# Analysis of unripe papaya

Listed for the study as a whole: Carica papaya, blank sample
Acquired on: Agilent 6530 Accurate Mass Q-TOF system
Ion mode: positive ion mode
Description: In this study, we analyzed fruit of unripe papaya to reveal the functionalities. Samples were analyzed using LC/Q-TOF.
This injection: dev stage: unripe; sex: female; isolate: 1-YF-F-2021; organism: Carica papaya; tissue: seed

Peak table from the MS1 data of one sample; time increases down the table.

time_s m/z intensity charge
1092 112.006 2.1e3 -
1093 128.024 1.3e3 -
1093 271.057 3.2e3 -
1094 265.185 2.2e3 -
1094 223.987 1.9e3 -
1094 150.039 1.2e3 -
1095 245.672 2.3e3 -
1095 379.247 1.6e3 2
1095 151.951 1.3e3 -
1095 129.023 1.2e3 -
1096 270.206 2.0e3 -
1096 265.187 1.6e3 -
1098 59.050 1.2e3 -
1099 265.183 1.2e3 -
1099 158.002 1.4e3 -
1101 501.365 3.1e3 1
1102 478.369 3.6e3 1
1102 619.169 2.5e3 1
1104 245.187 1.3e3 -
1104 245.184 1.5e3 2
1106 245.180 1.4e3 -
1107 151.948 1.2e3 -
1107 152.036 1.2e3 -
1108 478.367 1.5e3 -
1108 239.686 1.7e3 -
1111 182.968 1.3e3 -
1111 290.687 1.3e3 -
1111 290.690 1.6e3 2
1114 423.270 1.3e3 -
1116 140.952 1.3e3 -
1116 158.966 2.3e3 -
1117 603.199 1.6e3 -
1117 598.243 3.8e3 1
1117 479.087 1.9e3 -
1118 254.692 1.3e3 -
1119 109.100 1.3e3 -
1120 198.939 1.3e3 -
1124 182.971 1.3e3 -
1124 158.001 1.3e3 -
1124 254.191 2.9e3 -
1125 149.951 1.7e3 -
1125 234.072 1.5e3 -
1126 152.036 1.6e3 -
1126 140.953 1.6e3 -
1127 158.042 1.2e3 -
1127 234.076 1.2e3 -
1128 158.965 2.0e3 -
1130 158.001 1.4e3 -
1131 238.679 1.8e3 2
1131 252.192 1.7e3 -
1132 207.157 1.2e3 -
1132 598.243 1.6e3 -
1133 198.938 1.3e3 -
1134 252.696 1.8e3 -
1136 503.379 1.7e3 1
1138 476.352 1.3e3 -
1138 182.974 1.3e3 -
1139 403.255 1.2e3 -
1141 152.037 1.2e3 -
1144 441.147 1.7e3 -
1144 128.023 1.4e3 -
1144 503.379 2.0e3 1
1146 383.260 1.6e3 1
1146 252.696 1.3e3 -
1148 158.966 1.9e3 -
1149 217.106 1.7e3 -
1150 182.967 1.3e3 -
1151 158.001 1.2e3 -
1153 158.963 2.1e3 -
1153 252.194 1.5e3 -
1154 383.260 1.7e3 1
1157 266.100 3.3e3 -
1158 182.966 1.2e3 -
1159 217.105 1.5e3 -
1160 128.024 1.2e3 -
1161 140.952 1.2e3 -
1162 182.967 1.6e3 -
1166 185.113 2.9e3 -
1167 182.967 1.4e3 -
1167 103.954 1.3e3 -
1168 165.136 1.3e3 -
1168 149.951 1.6e3 -
1171 158.965 2.0e3 -
1173 256.162 1.2e3 -
1173 511.313 2.2e3 1
1175 255.935 1.2e3 -
1176 149.951 1.6e3 -
1176 184.024 1.6e3 -
1176 475.349 2.1e3 -
1177 108.073 1.5e3 -
1177 182.969 1.4e3 -
1178 368.056 2.0e3 -
1178 165.137 1.4e3 -
1179 128.023 1.2e3 -
1180 152.036 1.3e3 -
1182 182.967 1.5e3 -
1185 355.091 1.3e3 -
1186 241.203 3.3e3 -
1187 158.965 2.2e3 -
1188 128.023 1.2e3 -
1188 182.970 1.2e3 -
1192 252.177 1.3e3 -
1193 129.051 1.3e3 -
1193 238.180 2.3e3 -
1196 158.965 2.1e3 -
1196 209.080 1.8e3 -
1200 128.022 1.3e3 -
1201 129.050 1.3e3 -
1203 182.967 1.5e3 -
1203 309.223 1.7e3 1
1204 182.971 1.3e3 -
1204 198.938 1.5e3 -
1206 164.135 1.4e3 -
1207 224.184 2.5e3 -
1209 158.965 2.1e3 -
1211 140.954 1.3e3 -
1213 493.360 3.0e3 -
1214 494.362 1.3e3 -
1214 129.052 2.0e3 -
1216 207.160 1.3e3 -
1217 207.156 1.3e3 -
1226 158.965 2.2e3 -
1227 238.178 1.7e3 -
1229 182.967 1.4e3 -
1230 152.035 1.5e3 -
1234 364.244 1.7e3 -
1234 184.114 1.2e3 -
1236 130.066 1.5e3 -
1236 176.069 3.0e3 -
1237 158.965 1.8e3 -
1237 184.113 1.2e3 -
1239 183.099 1.8e3 -
1241 164.135 1.2e3 -
1242 238.177 1.3e3 -
1242 59.050 1.2e3 -
1243 211.167 1.4e3 -
1243 128.023 1.3e3 -
1244 475.349 1.3e3 1
1247 158.963 1.7e3 -
1247 198.938 1.5e3 -
1247 238.180 1.3e3 -
1249 223.987 2.2e3 -
1250 158.967 1.7e3 -
1250 152.037 1.4e3 -
1251 182.969 1.2e3 -
1252 152.045 1.5e3 -
1252 158.964 1.7e3 -
1253 342.261 3.0e3 1
1255 153.032 1.3e3 -
1256 238.179 1.4e3 -
1256 161.094 1.3e3 -
1258 354.205 1.2e3 -
1262 112.006 2.0e3 -
1262 152.036 1.2e3 -
1263 187.223 1.5e3 -
1265 238.179 1.6e3 -
1266 143.000 2.5e3 -
1267 182.969 1.3e3 -
1268 198.937 1.3e3 -
1272 182.966 1.4e3 -
1272 198.937 1.2e3 -
1275 238.177 1.4e3 -
1276 182.966 1.4e3 -
1276 238.180 1.2e3 -
1280 112.006 2.2e3 -
1283 152.036 1.5e3 -
1285 128.023 1.2e3 -
1286 198.939 1.5e3 -
1291 238.178 1.6e3 -
1293 255.937 1.2e3 -
1294 308.218 1.2e3 -
1295 149.951 1.4e3 -
1296 163.074 1.3e3 -
1296 198.938 1.3e3 -
1299 230.173 1.3e3 -
1300 158.966 1.8e3 -
1302 158.965 1.8e3 -
1307 238.178 1.2e3 -
1307 152.035 1.2e3 -
1308 158.968 1.5e3 -
1309 112.006 2.1e3 -
1311 182.968 1.3e3 -
1311 404.239 1.5e3 -
1312 344.220 1.6e3 -
1312 111.009 2.5e3 -
1312 255.937 1.2e3 -
1314 158.965 1.6e3 -
1315 182.967 1.3e3 -
1315 152.036 1.2e3 -
1316 216.194 1.5e3 -
1318 239.127 1.3e3 -
1322 182.970 1.2e3 -
1325 149.951 1.4e3 -
1326 111.042 2.5e3 -
1326 115.075 1.5e3 -
1326 239.128 1.3e3 -
1328 182.970 1.2e3 -
1329 198.938 1.3e3 -
1330 163.074 1.6e3 -
1331 103.955 1.2e3 -
